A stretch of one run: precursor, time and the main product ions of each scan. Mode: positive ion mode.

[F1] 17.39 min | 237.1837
[
[57.0721,23]
[73.0439,22]
[91.0560,48]
[109.1043,41]
[121.0971,35]
[123.1177,46]
[125.0573,32]
[135.0588,46]
[137.1356,28]
[149.0433,26]
[149.0561,30]
[149.1341,59]
[159.1239,35]
[161.1323,31]
[167.1036,31]
[175.0927,20]
[177.1220,28]
[177.1628,89]
[178.0661,20]
[179.0959,37]
[181.1247,35]
[191.0515,21]
[191.1368,23]
[191.1867,23]
[195.0900,74]
[201.1595,26]
[217.1397,747]
[219.0836,36]
[219.1562,999]
[219.2056,29]
[221.0811,50]
[237.1824,646]
]

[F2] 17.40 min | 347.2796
[
[148.1223,21]
[154.0955,23]
[164.1139,39]
[171.1023,68]
[172.1035,65]
[175.1158,22]
[189.1276,60]
[193.1243,123]
[194.1272,187]
[211.1338,536]
[212.1377,996]
[229.1439,21]
[230.1483,46]
[276.2024,120]
[276.2251,28]
[293.2023,33]
[293.2181,30]
[294.2157,999]
[311.2205,42]
[312.2274,368]
]

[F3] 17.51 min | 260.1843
[
[91.0559,28]
[106.0857,29]
[149.0780,27]
[190.1333,35]
[191.1252,29]
[199.1751,20]
[204.1369,23]
[215.1330,23]
[217.1403,999]
[219.1571,718]
[232.1284,41]
[242.0874,23]
[242.1118,39]
[260.1825,144]
]

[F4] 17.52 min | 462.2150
[
[69.0372,64]
[111.0421,107]
[119.0860,851]
[129.0533,162]
[133.0651,166]
[135.0711,114]
[135.0833,128]
[147.0645,602]
[149.0591,266]
[163.0397,117]
[165.0556,89]
[196.1389,64]
[207.0320,53]
[221.0799,41]
[230.1185,28]
[255.1573,98]
[288.1336,31]
[293.1029,178]
[295.1112,126]
[297.1284,32]
[298.0727,32]
[301.1387,96]
[311.1064,54]
[311.1225,103]
[339.0376,51]
[341.0200,999]
[341.0480,57]
[345.0311,51]
[359.0196,139]
[398.0475,92]
[416.0676,75]
[429.0927,520]
[444.2575,136]
[445.1208,116]
[445.1779,220]
[445.2050,116]
]

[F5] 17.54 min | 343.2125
[
[195.1382,639]
[237.1530,42]
[240.2328,999]
[253.1938,24]
[255.1602,844]
[297.1453,20]
]

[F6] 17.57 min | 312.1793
[
[111.0807,34]
[137.0950,33]
[139.1107,31]
[149.1347,44]
[151.1119,33]
[151.1509,40]
[155.1101,40]
[156.1092,32]
[172.1089,45]
[176.1017,42]
[185.1002,31]
[191.1432,44]
[193.1623,47]
[195.1378,819]
[196.1406,48]
[225.0784,75]
[237.0809,77]
[240.1835,32]
[249.1199,79]
[251.0959,60]
[255.1604,265]
[258.1926,49]
[259.2136,45]
[266.1797,39]
[271.0711,31]
[271.2634,134]
[276.2066,412]
[277.2091,46]
[284.0604,67]
[293.1074,138]
[294.1175,51]
[294.2149,975]
[295.2299,114]
[303.1711,259]
[303.6792,41]
[312.1794,999]
]

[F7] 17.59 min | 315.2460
[
[161.1302,28]
[170.1245,29]
[171.1313,20]
[172.1066,29]
[251.2352,46]
[261.2130,32]
[277.2188,125]
[279.2215,328]
[295.2277,126]
[297.2333,999]
]

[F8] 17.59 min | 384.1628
[
[129.9742,44]
[184.0164,78]
[212.0406,168]
[219.1776,242]
[224.0530,58]
[238.0610,149]
[240.0495,358]
[241.0536,30]
[253.0558,146]
[254.0577,177]
[266.0584,557]
[270.0439,32]
[284.0487,24]
[284.0723,999]
[310.0930,68]
[323.1137,69]
[348.1444,358]
[355.2458,118]
[366.1270,55]
[366.1534,613]
[366.1720,284]
]

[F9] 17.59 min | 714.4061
[
[240.0526,25]
[252.0538,24]
[254.0595,69]
[266.0602,104]
[268.0788,44]
[284.0737,71]
[295.2327,44]
[310.0889,125]
[322.1606,33]
[323.0891,39]
[348.1432,73]
[349.1481,30]
[365.1602,34]
[366.1543,999]
[367.1570,663]
[368.1644,74]
[384.1725,272]
[385.1699,85]
[678.3788,91]
]

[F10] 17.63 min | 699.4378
[
[351.1847,169]
[369.1956,999]
[681.4251,40]
[699.4322,147]
]

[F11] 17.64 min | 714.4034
[
[240.0488,28]
[253.0541,24]
[254.0626,59]
[266.0581,81]
[268.0796,30]
[284.0726,76]
[295.2296,28]
[310.0896,99]
[322.1595,31]
[323.0931,47]
[324.0999,34]
[348.1405,43]
[365.1639,26]
[366.1542,999]
[367.1578,537]
[368.1671,63]
[384.1709,265]
[385.1636,53]
[678.3840,79]
]

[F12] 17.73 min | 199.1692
[
[55.0565,32]
[69.0710,484]
[71.0528,73]
[111.0398,152]
[111.1183,999]
[135.0824,67]
[157.9692,54]
[163.1450,55]
[171.0908,85]
[181.1535,97]
[199.1675,789]
]

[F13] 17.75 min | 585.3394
[
[123.1164,32]
[159.0662,25]
[176.0932,10]
[202.1078,31]
[216.1239,446]
[242.1400,16]
[255.1573,9]
[298.2011,20]
[324.2082,17]
[324.2278,25]
[331.1867,13]
[371.2194,368]
[397.2313,18]
[416.2324,10]
[453.2843,11]
[538.3238,12]
[538.3474,17]
[585.3392,999]
]

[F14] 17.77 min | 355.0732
[
[73.0461,30]
[133.0991,13]
[135.1148,18]
[147.1250,14]
[161.1278,15]
[167.1041,43]
[181.0981,16]
[199.1398,33]
[201.0949,22]
[213.1650,23]
[215.1750,57]
[237.1709,48]
[245.1491,18]
[245.1591,59]
[249.1888,12]
[256.2718,12]
[261.1997,19]
[266.9987,369]
[267.1446,13]
[272.8773,84]
[277.2181,26]
[281.0307,20]
[285.0099,39]
[301.2148,20]
[301.2333,14]
[309.1908,21]
[309.2342,62]
[319.1882,66]
[319.2214,21]
[319.2450,63]
[337.0704,29]
[337.1559,36]
[337.2066,436]
[337.2480,93]
[337.2629,14]
[355.0746,999]
]

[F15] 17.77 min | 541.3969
[
[57.0353,77]
[59.0518,567]
[99.0877,45]
[115.0899,97]
[117.0898,999]
[133.0743,104]
[135.1247,105]
[175.1305,753]
[233.1735,189]
[251.1893,214]
[295.2166,39]
[351.1924,84]
[369.1845,87]
[369.2062,87]
[388.1555,44]
]

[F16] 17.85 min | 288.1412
[
[88.0770,65]
[106.0872,94]
[244.2643,76]
[270.2807,999]
]

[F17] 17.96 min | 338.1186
[
[119.0874,34]
[155.0327,357]
[159.0832,47]
[181.0502,19]
[225.1601,25]
[250.0828,31]
[273.9395,19]
[275.2054,37]
[277.2161,42]
[291.1216,892]
[292.2296,19]
[293.1039,145]
[297.1169,19]
[303.3113,20]
[320.2469,75]
[320.2827,25]
[321.1645,20]
[338.1223,999]
]

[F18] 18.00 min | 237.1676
[
[91.0531,23]
[149.0757,21]
[163.1634,20]
[165.9008,32]
[177.1312,36]
[177.1582,21]
[189.1087,26]
[191.0801,22]
[195.9767,54]
[217.1400,808]
[219.0767,28]
[219.1193,30]
[219.1552,999]
[219.2028,31]
]

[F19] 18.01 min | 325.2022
[
[85.0638,101]
[115.0443,127]
[123.0805,98]
[131.0858,78]
[135.0771,317]
[143.0898,114]
[151.1152,84]
[175.1137,493]
[185.1150,167]
[185.1295,93]
[193.1122,133]
[193.1336,208]
[209.1267,99]
[211.1391,132]
[215.1454,140]
[217.1410,221]
[219.1491,373]
[219.2038,81]
[233.1424,187]
[237.0765,448]
[237.1693,84]
[243.1802,106]
[253.1837,87]
[253.2053,108]
[261.1702,88]
[261.1945,205]
[265.1979,155]
[271.1781,247]
[279.0680,114]
[289.1838,664]
[289.2538,93]
[297.1170,94]
[307.0602,167]
[307.1646,374]
[307.1982,999]
[307.2340,326]
]

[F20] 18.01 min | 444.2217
[
[81.0702,14]
[98.0569,27]
[115.0341,11]
[165.0947,21]
[180.1384,50]
[214.0861,49]
[214.1284,16]
[270.2693,14]
[270.2828,100]
[312.1817,497]
[332.3057,85]
[332.3227,150]
[398.1288,11]
[444.2222,999]
]

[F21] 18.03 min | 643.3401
[
[123.1169,33]
[159.0601,9]
[176.0862,16]
[203.0499,14]
[216.1226,446]
[242.1451,23]
[260.1158,55]
[298.2037,22]
[332.3190,48]
[382.2019,10]
[382.2202,27]
[382.2556,14]
[389.1759,13]
[429.2225,402]
[455.2337,14]
[474.2566,14]
[596.3524,39]
[643.3433,999]
]

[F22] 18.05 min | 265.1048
[
[119.0872,35]
[135.0616,35]
[159.1182,24]
[205.0714,24]
[217.1412,999]
[219.1561,870]
[245.1719,266]
[247.1302,133]
[247.1878,213]
[265.1062,626]
]

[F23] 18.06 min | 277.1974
[
[75.0269,34]
[81.0683,30]
[91.0554,44]
[95.0893,51]
[99.0762,59]
[117.0719,182]
[127.0969,37]
[137.0919,31]
[143.0037,31]
[145.1064,40]
[149.0958,52]
[149.1312,32]
[157.1023,25]
[160.9605,25]
[161.0803,50]
[161.1279,75]
[175.1437,78]
[177.1566,35]
[181.1159,35]
[188.9806,81]
[193.1288,37]
[207.1320,38]
[217.1413,999]
[217.8575,29]
[219.1604,404]
[221.1062,29]
[221.1575,69]
[231.1770,80]
[235.8657,30]
[236.0720,258]
[236.0897,46]
[241.1911,118]
[242.1844,41]
[259.1460,85]
[259.1710,85]
[259.2038,223]
]

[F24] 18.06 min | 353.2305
[
[185.0414,21]
[215.1163,7]
[261.2161,22]
[265.0823,11]
[271.2027,15]
[273.1777,22]
[279.0355,49]
[279.1988,22]
[281.0548,11]
[281.1944,11]
[294.1031,23]
[294.9589,8]
[299.1974,8]
[299.2152,16]
[307.0663,12]
[307.2061,20]
[312.1069,16]
[317.1570,20]
[317.2040,62]
[317.2238,28]
[335.0212,12]
[335.1626,55]
[335.2109,150]
[335.2287,60]
[335.2756,29]
[353.2294,999]
]

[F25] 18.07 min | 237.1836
[
[57.0732,20]
[91.0547,20]
[95.0854,23]
[137.0959,21]
[147.0841,22]
[165.8990,73]
[189.1022,25]
[195.1112,50]
[195.9235,25]
[213.1070,35]
[217.1407,814]
[219.0962,107]
[219.1567,999]
[237.1839,138]
]

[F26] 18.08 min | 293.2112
[
[79.0552,24]
[107.0918,25]
[119.0862,21]
[145.1017,40]
[151.1149,59]
[171.0951,32]
[171.1080,55]
[177.1304,22]
[185.1274,34]
[193.0847,34]
[203.1411,29]
[205.0236,23]
[221.1591,49]
[223.1252,24]
[229.2061,25]
[239.1746,58]
[247.1692,120]
[247.2043,92]
[251.1216,26]
[257.1824,167]
[275.0721,20]
[275.1306,34]
[275.1566,90]
[275.1985,999]
[275.2343,24]
[279.3391,27]
[293.2072,701]
]

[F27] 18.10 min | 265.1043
[
[91.0544,40]
[149.0765,29]
[187.0985,23]
[217.1415,999]
[219.1563,945]
[237.1703,40]
[245.1729,209]
[247.1197,36]
[247.1347,37]
[247.1871,135]
[265.1051,555]
]

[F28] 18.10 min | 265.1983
[
[59.0336,20]
[91.0543,42]
[119.0860,38]
[135.0687,36]
[149.0203,23]
[189.1051,20]
[217.1402,999]
[219.1281,60]
[219.1564,991]
[237.1763,58]
[245.1719,259]
[247.1203,41]
[247.1423,64]
[247.1857,230]
]

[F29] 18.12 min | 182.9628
[
[97.9694,143]
[98.9858,111]
[105.0332,157]
[109.0259,38]
[127.0155,219]
[127.0324,49]
[137.0169,35]
[137.0582,72]
[137.9644,274]
[138.9715,133]
[140.9651,22]
[141.9357,161]
[141.9577,999]
[153.9625,45]
[155.0482,441]
[165.0900,58]
[165.1288,30]
[167.9737,24]
[182.9619,196]
]

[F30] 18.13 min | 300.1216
[
[85.0996,68]
[97.1015,110]
[123.1117,123]
[142.0511,44]
[142.0730,133]
[145.9655,45]
[175.1072,147]
[182.1539,275]
[184.8675,151]
[187.0145,51]
[189.1296,968]
[212.8670,270]
[219.1807,219]
[236.1669,171]
[247.1765,58]
[258.2635,238]
[259.1258,119]
[264.1745,241]
[265.1815,181]
[282.0501,311]
[282.0755,249]
[282.2089,249]
[283.1981,437]
[284.0538,999]
]

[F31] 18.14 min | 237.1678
[
[91.0549,33]
[149.0779,30]
[215.1301,37]
[217.1394,735]
[219.1553,999]
]

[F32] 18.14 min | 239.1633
[
[81.0682,12]
[93.0718,10]
[95.0493,8]
[95.0837,8]
[99.0941,8]
[109.1013,8]
[123.0030,50]
[123.0847,28]
[124.0754,12]
[133.1111,9]
[141.0155,10]
[145.0099,16]
[151.0351,64]
[151.0736,10]
[155.1060,10]
[161.1378,24]
[163.0714,20]
[165.0143,63]
[175.1416,30]
[179.0908,21]
[179.1452,36]
[183.1041,36]
[185.1333,18]
[193.0436,119]
[193.1555,20]
[195.1422,11]
[197.0760,101]
[197.9246,15]
[203.1488,19]
[211.1473,8]
[219.1396,75]
[221.0207,36]
[221.0882,28]
[221.1542,354]
[221.1866,12]
[239.1604,999]
]

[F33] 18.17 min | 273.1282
[
[60.0557,12]
[145.0974,12]
[149.1256,13]
[158.0285,9]
[167.1412,22]
[173.1283,13]
[184.9855,37]
[185.0526,19]
[185.1026,19]
[190.9844,44]
[190.9975,7]
[191.0072,9]
[200.8614,49]
[214.0952,25]
[217.1354,5]
[226.9411,21]
[227.1313,16]
[229.1280,16]
[232.0137,16]
[254.8651,19]
[255.1688,22]
[255.2110,22]
[258.8612,17]
[258.8783,11]
[273.1265,999]
]

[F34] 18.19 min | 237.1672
[
[57.0725,22]
[91.0543,40]
[117.0683,33]
[125.0579,21]
[149.0805,22]
[165.8991,45]
[177.1044,28]
[177.1197,23]
[191.1416,27]
[195.0968,32]
[217.1411,795]
[219.1570,999]
[219.2089,24]
[220.0543,22]
[221.0846,35]
]

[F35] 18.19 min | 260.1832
[
[91.0532,41]
[215.1254,40]
[217.1402,940]
[219.1559,999]
[227.1705,21]
]

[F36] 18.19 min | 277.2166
[
[75.0265,90]
[91.0551,37]
[93.0752,50]
[117.0761,296]
[149.0762,64]
[157.1038,131]
[159.1236,33]
[160.9532,132]
[165.1333,168]
[189.1649,72]
[207.0006,225]
[213.1557,114]
[217.1377,999]
[219.0469,212]
[219.1438,77]
[219.1575,521]
[231.1708,159]
[236.0789,80]
[241.2006,81]
[259.1608,336]
[259.2187,210]
]

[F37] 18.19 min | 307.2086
[
[91.0551,42]
[113.0574,34]
[145.0997,49]
[163.1108,21]
[187.0943,44]
[205.1235,92]
[217.1391,999]
[219.0461,339]
[219.1570,713]
[245.1655,133]
[247.1762,76]
[247.1987,152]
[265.1767,26]
[265.1975,340]
[271.1675,100]
[289.1678,27]
[289.1789,117]
[289.1955,192]
[307.2113,597]
]

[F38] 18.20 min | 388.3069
[
[93.0671,5]
[103.0555,6]
[105.0699,131]
[106.0733,82]
[121.0682,34]
[122.0697,25]
[130.0578,6]
[145.0489,24]
[244.2544,8]
[258.2429,8]
[266.9941,30]
[270.2805,102]
[317.2120,9]
[355.0685,18]
[388.3058,999]
]

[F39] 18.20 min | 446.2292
[
[60.0576,255]
[73.0492,23]
[147.0632,75]
[148.0600,42]
[207.0301,33]
[208.0307,61]
[224.0634,26]
[325.9883,59]
[341.0150,420]
[342.0155,999]
[430.0694,44]
[430.0891,184]
[430.1194,92]
]

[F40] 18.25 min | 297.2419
[
[133.0614,22]
[239.1614,28]
[243.2104,30]
[248.9871,24]
[251.1284,30]
[261.1822,24]
[261.2202,74]
[265.0246,54]
[279.1606,65]
[279.2017,34]
[279.2313,200]
[281.0510,999]
[297.2394,109]
]

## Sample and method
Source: Aspergillus sydowii
MS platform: TripleTOF 5600
Preparation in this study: Cell-free supernatant lyophilized, extracted with cold acetone, resuspended in water:acetonitrile 95:5. Phenyl-Hexyl nanoLC, TripleTOF 5600+ ESI positive, data-dependent acquisition.
Time: 4 days
Treatment: 5.13 M NaCl
Method: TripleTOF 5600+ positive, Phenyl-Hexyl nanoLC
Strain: EXF-12860
Material: culture supernatant
Data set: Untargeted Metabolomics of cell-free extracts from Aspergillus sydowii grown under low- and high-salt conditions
